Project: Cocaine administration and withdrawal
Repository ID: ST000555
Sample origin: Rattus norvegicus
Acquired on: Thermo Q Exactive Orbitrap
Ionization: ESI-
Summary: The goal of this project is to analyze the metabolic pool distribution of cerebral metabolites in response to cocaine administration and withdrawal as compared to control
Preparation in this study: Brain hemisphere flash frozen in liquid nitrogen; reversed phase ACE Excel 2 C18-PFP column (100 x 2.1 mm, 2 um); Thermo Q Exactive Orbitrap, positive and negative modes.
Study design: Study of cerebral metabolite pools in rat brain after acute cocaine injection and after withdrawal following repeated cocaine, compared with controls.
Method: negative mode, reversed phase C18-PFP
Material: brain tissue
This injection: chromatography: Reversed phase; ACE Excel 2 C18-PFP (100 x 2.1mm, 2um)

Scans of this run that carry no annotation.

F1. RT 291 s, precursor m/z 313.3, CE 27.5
very strong [over 50%] | 251.3
strong [20 to 50%] | 295.2
medium [5 to 20%] | 252.3
weak [up to 5%] | 296.3

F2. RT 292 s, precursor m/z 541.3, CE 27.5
very strong [over 50%] | 379.2
strong [20 to 50%] | 380.3
medium [5 to 20%] | 421.2,496.4,497.2,523.4,524.4
weak [up to 5%] | 451.4,480.1,498.4

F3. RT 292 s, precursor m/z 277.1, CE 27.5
very strong [over 50%] | 233.2
strong [20 to 50%] | 205.1
medium [5 to 20%] | 221.1,234.2
weak [up to 5%] | 206.2

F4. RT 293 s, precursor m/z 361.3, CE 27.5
very strong [over 50%] | 299.2
strong [20 to 50%] | 317.2,343.2
medium [5 to 20%] | 300.3,318.3,344.2
weak [up to 5%] | 245.2,297.3,325.2

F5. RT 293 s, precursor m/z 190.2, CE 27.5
very strong [over 50%] | 190.2
medium [5 to 20%] | 189.4

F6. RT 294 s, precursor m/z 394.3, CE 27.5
very strong [over 50%] | 265.2,376.2
strong [20 to 50%] | 128.0,350.2
medium [5 to 20%] | 266.2,377.2
weak [up to 5%] | 146.0,351.1

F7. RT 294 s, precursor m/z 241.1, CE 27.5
very strong [over 50%] | 129.0,223.1
medium [5 to 20%] | 111.1
weak [up to 5%] | 83.0,85.0,195.1,197.1,205.2,221.1,224.2

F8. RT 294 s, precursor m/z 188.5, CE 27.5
very strong [over 50%] | 188.5
weak [up to 5%] | 69.0,113.0,125.0,130.1,169.3

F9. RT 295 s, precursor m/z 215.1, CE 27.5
very strong [over 50%] | 197.1
strong [20 to 50%] | 169.1
medium [5 to 20%] | 179.1,198.1
weak [up to 5%] | 170.2,171.1,195.2

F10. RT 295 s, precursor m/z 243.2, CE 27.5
very strong [over 50%] | 197.1,224.2,225.2
strong [20 to 50%] | 127.0,129.1,130.1
medium [5 to 20%] | 113.0,128.1,198.2,226.0

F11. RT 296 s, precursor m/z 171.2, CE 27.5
very strong [over 50%] | 171.0
weak [up to 5%] | 127.0,153.1

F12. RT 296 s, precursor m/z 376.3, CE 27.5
very strong [over 50%] | 343.2,358.2
strong [20 to 50%] | 301.1,314.2,357.1,359.1
medium [5 to 20%] | 331.1,332.1,344.3,360.3
